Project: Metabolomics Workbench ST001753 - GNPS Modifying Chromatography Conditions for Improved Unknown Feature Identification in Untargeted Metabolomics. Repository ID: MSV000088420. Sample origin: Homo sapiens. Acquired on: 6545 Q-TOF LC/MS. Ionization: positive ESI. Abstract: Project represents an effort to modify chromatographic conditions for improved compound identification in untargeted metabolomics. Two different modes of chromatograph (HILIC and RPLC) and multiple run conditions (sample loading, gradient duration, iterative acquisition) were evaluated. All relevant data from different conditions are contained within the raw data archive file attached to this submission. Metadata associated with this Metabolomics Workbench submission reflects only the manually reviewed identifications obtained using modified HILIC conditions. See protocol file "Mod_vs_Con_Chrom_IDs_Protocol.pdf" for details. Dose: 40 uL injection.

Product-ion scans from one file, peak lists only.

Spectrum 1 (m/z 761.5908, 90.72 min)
{"peakList": {"86.096": 2, "184.074": 100, "185.077": 15, "761.589": 67}}

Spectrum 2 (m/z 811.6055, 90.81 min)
{"peakList": {"86.097": 1, "184.073": 100, "185.077": 15, "811.603": 81}}

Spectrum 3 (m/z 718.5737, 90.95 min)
{"peakList": {"184.072": 100, "184.121": 5, "342.253": 9, "718.578": 80}}

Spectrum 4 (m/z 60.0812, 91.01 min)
{"peakList": {"43.030": 11, "44.049": 100, "45.058": 26}}

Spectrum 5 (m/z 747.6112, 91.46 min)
{"peakList": {"86.096": 2, "184.074": 100, "185.077": 15, "747.610": 61}}

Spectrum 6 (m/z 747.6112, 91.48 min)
{"peakList": {"86.097": 2, "124.999": 1, "184.074": 100, "185.077": 15, "747.610": 59}}

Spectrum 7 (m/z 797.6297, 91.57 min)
{"peakList": {"86.096": 2, "184.073": 100, "185.076": 11, "186.076": 1, "656.564": 1, "797.625": 46}}

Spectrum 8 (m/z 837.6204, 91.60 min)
{"peakList": {"61.084": 1, "86.096": 3, "87.101": 1, "104.107": 2, "184.073": 100, "185.076": 18, "835.352": 1, "837.617": 94}}

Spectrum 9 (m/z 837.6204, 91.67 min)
{"peakList": {"60.081": 1, "86.096": 3, "125.000": 1, "184.073": 94, "185.077": 12, "186.076": 1, "837.620": 100}}

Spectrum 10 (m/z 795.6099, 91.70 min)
{"peakList": {"86.096": 3, "125.000": 2, "184.073": 100, "185.076": 16, "186.074": 1, "526.333": 1, "795.605": 51}}

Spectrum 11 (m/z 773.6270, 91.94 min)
{"peakList": {"60.081": 2, "86.096": 2, "124.998": 2, "184.073": 100, "185.076": 11, "186.078": 2, "632.572": 1, "773.623": 51}}

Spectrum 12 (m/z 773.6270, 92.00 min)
{"peakList": {"86.096": 1, "184.073": 100, "185.077": 12, "632.566": 1, "773.624": 51}}

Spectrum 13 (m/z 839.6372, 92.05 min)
{"peakList": {"60.081": 1, "86.097": 2, "184.073": 97, "185.076": 15, "839.635": 100}}

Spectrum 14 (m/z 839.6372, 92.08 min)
{"peakList": {"86.096": 2, "125.000": 1, "184.073": 100, "185.077": 12, "839.634": 99}}

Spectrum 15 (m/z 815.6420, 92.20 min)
{"peakList": {"86.097": 2, "124.999": 2, "184.074": 100, "185.077": 15, "186.078": 5, "815.635": 74}}

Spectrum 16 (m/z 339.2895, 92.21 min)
{"peakList": {"43.055": 16, "55.055": 39, "57.034": 49, "57.069": 31, "67.055": 34, "69.071": 58, "71.086": 28, "81.070": 37, "83.086": 100, "85.102": 12, "93.071": 23, "95.087": 34, "97.101": 61, "107.084": 12, "109.101": 36, "111.115": 15, "121.101": 14, "135.115": 21, "179.181": 15, "213.154": 14, "265.250": 20, "339.292": 90}}

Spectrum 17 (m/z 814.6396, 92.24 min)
{"peakList": {"86.096": 2, "124.998": 1, "184.073": 100, "185.077": 5, "186.077": 3, "814.633": 65}}

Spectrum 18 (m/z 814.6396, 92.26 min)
{"peakList": {"86.096": 2, "184.073": 100, "185.077": 6, "186.078": 2, "814.633": 69}}

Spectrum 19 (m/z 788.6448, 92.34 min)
{"peakList": {"86.097": 1, "184.073": 100, "185.076": 8}}

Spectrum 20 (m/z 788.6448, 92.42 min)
{"peakList": {"86.097": 2, "98.984": 1, "184.073": 100, "185.076": 7}}

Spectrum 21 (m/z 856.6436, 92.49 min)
{"peakList": {"86.098": 4, "184.073": 100, "185.077": 2, "524.367": 1, "856.641": 99}}

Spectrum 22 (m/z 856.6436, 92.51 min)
{"peakList": {"86.097": 2, "124.999": 2, "184.073": 100, "185.075": 3, "856.641": 98}}

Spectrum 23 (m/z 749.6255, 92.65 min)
{"peakList": {"86.096": 2, "125.001": 2, "184.073": 100, "185.075": 16, "608.568": 2, "749.623": 47}}

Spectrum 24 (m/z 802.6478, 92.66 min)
{"peakList": {"86.096": 3, "124.999": 2, "184.073": 100, "185.077": 22, "186.078": 14, "187.080": 2, "802.649": 40}}

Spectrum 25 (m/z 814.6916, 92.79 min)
{"peakList": {"184.074": 100, "185.077": 13, "814.687": 35}}

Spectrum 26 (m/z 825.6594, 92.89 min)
{"peakList": {"86.095": 1, "98.982": 1, "125.000": 2, "184.073": 100, "185.076": 12, "511.394": 1, "641.583": 2, "825.654": 57}}

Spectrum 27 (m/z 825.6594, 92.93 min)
{"peakList": {"184.041": 2, "184.073": 100, "185.075": 12, "186.079": 5, "613.601": 2, "825.658": 64}}

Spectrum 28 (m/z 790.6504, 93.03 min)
{"peakList": {"60.082": 1, "86.097": 2, "184.074": 100, "185.076": 18, "186.079": 11, "187.081": 2}}

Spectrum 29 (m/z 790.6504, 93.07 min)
{"peakList": {"86.095": 2, "125.000": 5, "184.074": 100, "185.077": 14, "186.077": 8}}

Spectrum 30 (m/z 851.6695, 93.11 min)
{"peakList": {"60.081": 1, "86.096": 4, "104.103": 1, "124.998": 2, "127.004": 1, "184.073": 93, "185.078": 15, "186.077": 8, "792.557": 3, "851.669": 100}}

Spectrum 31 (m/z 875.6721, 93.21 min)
{"peakList": {"60.080": 1, "86.096": 2, "125.001": 2, "184.073": 95, "185.077": 11, "875.671": 100}}

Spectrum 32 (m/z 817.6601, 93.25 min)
{"peakList": {"86.096": 1, "184.073": 100, "185.077": 13, "186.077": 2, "817.651": 74}}

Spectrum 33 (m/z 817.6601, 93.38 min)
{"peakList": {"57.069": 1, "87.098": 3, "184.073": 100, "185.077": 29, "186.078": 20, "187.079": 5, "799.679": 2, "817.658": 60}}

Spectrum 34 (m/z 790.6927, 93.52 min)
{"peakList": {"86.096": 1, "184.073": 100, "185.076": 15, "790.688": 33}}

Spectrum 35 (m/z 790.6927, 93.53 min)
{"peakList": {"86.096": 3, "184.073": 100, "185.076": 15, "186.076": 1, "790.686": 35}}

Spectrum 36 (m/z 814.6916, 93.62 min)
{"peakList": {"86.096": 2, "184.073": 100, "185.077": 7, "814.686": 15}}

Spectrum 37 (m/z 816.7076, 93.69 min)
{"peakList": {"86.096": 3, "184.073": 100, "185.076": 14, "816.702": 45}}

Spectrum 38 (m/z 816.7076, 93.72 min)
{"peakList": {"60.082": 1, "86.096": 2, "104.106": 1, "184.073": 100, "185.076": 13, "186.078": 1, "816.702": 40}}

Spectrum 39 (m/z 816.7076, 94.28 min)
{"peakList": {"86.096": 1, "184.074": 100, "185.077": 12, "816.704": 38}}

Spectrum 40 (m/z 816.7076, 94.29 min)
{"peakList": {"86.096": 1, "184.074": 100, "185.077": 12, "816.704": 35}}

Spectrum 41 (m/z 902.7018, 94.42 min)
{"peakList": {"60.081": 2, "74.096": 3, "98.983": 1, "184.073": 100, "185.074": 9, "209.190": 3, "275.199": 2, "505.375": 2, "552.658": 2, "575.509": 2, "587.453": 2, "601.516": 5, "603.534": 6, "605.552": 4, "611.461": 2, "625.517": 2, "731.578": 2, "745.586": 2, "867.699": 2, "867.721": 2, "868.700": 1, "902.696": 87}}

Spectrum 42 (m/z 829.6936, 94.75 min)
{"peakList": {"86.097": 2, "184.073": 100, "185.076": 12, "186.077": 2, "829.690": 68}}

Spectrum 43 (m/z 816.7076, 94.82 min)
{"peakList": {"86.097": 2, "184.074": 100, "185.077": 12, "816.704": 33}}

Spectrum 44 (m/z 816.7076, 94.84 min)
{"peakList": {"86.096": 1, "184.074": 100, "185.077": 12, "816.704": 32}}

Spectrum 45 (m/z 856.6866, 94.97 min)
{"peakList": {"46.066": 2, "57.070": 1, "85.100": 1, "86.095": 5, "87.098": 1, "124.998": 1, "184.010": 1, "184.073": 98, "185.076": 12, "186.077": 4, "265.193": 1, "283.014": 1, "285.220": 3, "519.437": 6, "521.463": 4, "522.457": 2, "547.466": 2, "548.473": 1, "593.460": 2, "621.473": 1, "821.663": 8, "856.679": 100}}

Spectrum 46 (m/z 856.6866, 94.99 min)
{"peakList": {"71.086": 2, "86.096": 5, "124.998": 1, "133.099": 1, "184.073": 100, "185.075": 9, "186.078": 8, "219.174": 1, "239.147": 1, "259.203": 2, "266.197": 2, "267.208": 2, "283.021": 3, "285.221": 2, "519.437": 4, "521.457": 5, "541.421": 2, "575.483": 2, "622.497": 2, "821.662": 10, "822.665": 2, "856.681": 93}}

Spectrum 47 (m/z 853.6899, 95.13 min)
{"peakList": {"86.097": 3, "104.107": 2, "124.998": 1, "184.074": 93, "185.077": 11, "576.503": 1, "853.687": 100}}

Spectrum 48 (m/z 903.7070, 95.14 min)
{"peakList": {"67.055": 1, "86.096": 2, "107.085": 3, "125.000": 2, "184.073": 88, "185.077": 7, "277.215": 2, "339.293": 2, "340.288": 2, "492.368": 1, "573.483": 3, "574.490": 2, "588.463": 2, "590.486": 2, "601.520": 2, "602.517": 2, "606.549": 3, "625.520": 6, "626.522": 41, "627.523": 3, "868.701": 5, "903.702": 100}}

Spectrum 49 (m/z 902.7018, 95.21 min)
{"peakList": {"43.055": 2, "46.066": 1, "86.096": 3, "184.073": 85, "339.289": 4, "465.354": 2, "505.387": 3, "531.405": 3, "573.484": 10, "577.512": 1, "587.468": 1, "589.478": 1, "601.516": 2, "603.532": 4, "611.468": 1, "613.482": 2, "625.517": 47, "626.520": 9, "843.615": 2, "850.701": 1, "867.708": 8, "902.697": 100}}

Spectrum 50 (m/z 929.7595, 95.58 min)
{"peakList": {"46.065": 10, "184.073": 100, "185.075": 13, "277.216": 12, "278.220": 7, "491.369": 12, "492.378": 11, "529.389": 7, "531.405": 19, "532.406": 35, "599.503": 29, "600.506": 47, "613.483": 28, "614.485": 46, "615.490": 9, "652.535": 16, "772.613": 8, "794.635": 13, "812.639": 7, "876.714": 30, "894.724": 64, "895.727": 11}}

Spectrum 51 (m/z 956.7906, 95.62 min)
{"peakList": {"46.066": 100, "283.205": 5, "309.221": 7, "337.271": 6, "477.362": 6, "489.358": 14, "491.370": 6, "539.410": 6, "577.520": 16, "603.533": 40, "604.532": 6, "619.471": 8, "621.491": 12, "639.497": 13, "665.508": 5, "753.597": 5, "771.610": 7, "821.662": 6, "903.745": 23, "910.618": 9, "921.730": 11, "956.787": 68}}

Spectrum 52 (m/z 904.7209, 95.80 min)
{"peakList": {"86.096": 1, "104.107": 1, "124.999": 1, "184.073": 79, "185.075": 1, "341.304": 1, "575.502": 1, "627.534": 22, "628.536": 5, "869.713": 1, "904.716": 100}}

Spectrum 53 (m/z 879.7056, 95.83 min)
{"peakList": {"86.096": 2, "184.073": 88, "185.077": 9, "439.339": 2, "440.344": 2, "467.376": 2, "479.371": 2, "493.390": 2, "534.422": 2, "549.485": 5, "550.490": 8, "561.450": 2, "562.453": 3, "587.467": 2, "588.469": 4, "589.483": 3, "602.520": 2, "603.533": 7, "616.505": 3, "826.695": 2, "844.711": 4, "879.703": 100}}

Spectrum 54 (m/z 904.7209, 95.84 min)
{"peakList": {"86.096": 1, "125.000": 1, "184.073": 77, "185.077": 1, "341.306": 1, "575.501": 1, "613.480": 1, "627.534": 19, "628.537": 4, "869.723": 1, "904.716": 100}}

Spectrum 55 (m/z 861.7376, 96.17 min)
{"peakList": {"46.065": 2, "86.060": 3, "163.147": 3, "177.164": 2, "243.209": 5, "261.221": 14, "262.224": 7, "337.274": 2, "544.443": 3, "545.453": 4, "546.460": 8, "547.468": 10, "548.474": 19, "572.473": 7, "597.488": 8, "598.491": 21, "599.497": 3, "600.508": 3, "601.518": 3, "808.688": 8, "826.698": 100, "827.704": 9}}

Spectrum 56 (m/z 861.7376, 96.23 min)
{"peakList": {"46.065": 4, "67.054": 3, "149.132": 2, "162.135": 2, "243.211": 3, "261.221": 15, "262.226": 10, "285.244": 2, "524.453": 2, "544.443": 3, "545.454": 6, "546.459": 9, "547.470": 14, "548.474": 21, "571.473": 4, "572.475": 3, "597.487": 9, "598.491": 27, "600.503": 3, "808.683": 7, "826.699": 100, "827.698": 11}}

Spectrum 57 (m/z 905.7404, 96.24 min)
{"peakList": {"184.074": 100, "185.077": 12, "277.216": 9, "468.377": 7, "491.370": 7, "575.504": 12, "576.507": 23, "577.518": 6, "588.469": 6, "589.481": 7, "590.484": 10, "613.483": 6, "614.487": 14, "615.494": 10, "616.501": 7, "627.533": 18, "628.537": 80, "629.541": 9, "747.614": 8, "852.715": 12, "870.724": 30, "871.732": 7}}

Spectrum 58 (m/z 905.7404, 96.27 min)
{"peakList": {"184.073": 100, "185.076": 10, "277.215": 9, "491.370": 8, "575.504": 8, "576.505": 21, "577.516": 6, "588.470": 7, "589.482": 8, "590.486": 13, "613.480": 6, "614.486": 20, "615.497": 9, "616.500": 7, "627.533": 15, "628.536": 77, "629.540": 9, "747.609": 8, "770.637": 5, "852.713": 11, "870.725": 29, "871.733": 5}}

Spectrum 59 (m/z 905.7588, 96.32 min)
{"peakList": {"184.073": 93, "185.076": 11, "277.215": 10, "491.371": 9, "507.402": 7, "575.503": 16, "576.505": 34, "577.515": 7, "588.468": 7, "589.482": 11, "590.484": 14, "613.484": 10, "614.484": 24, "615.495": 12, "616.500": 13, "627.534": 18, "628.536": 100, "629.542": 11, "747.611": 8, "852.713": 15, "870.721": 42, "871.730": 7}}

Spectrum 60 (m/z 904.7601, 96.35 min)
{"peakList": {"184.073": 80, "277.216": 11, "341.304": 6, "467.370": 5, "491.373": 7, "493.389": 5, "505.389": 7, "507.405": 13, "531.404": 11, "533.419": 8, "575.503": 35, "576.505": 5, "587.466": 10, "589.483": 15, "613.482": 22, "615.499": 11, "627.534": 100, "628.538": 28, "769.632": 8, "851.711": 9, "869.720": 30, "870.725": 5}}
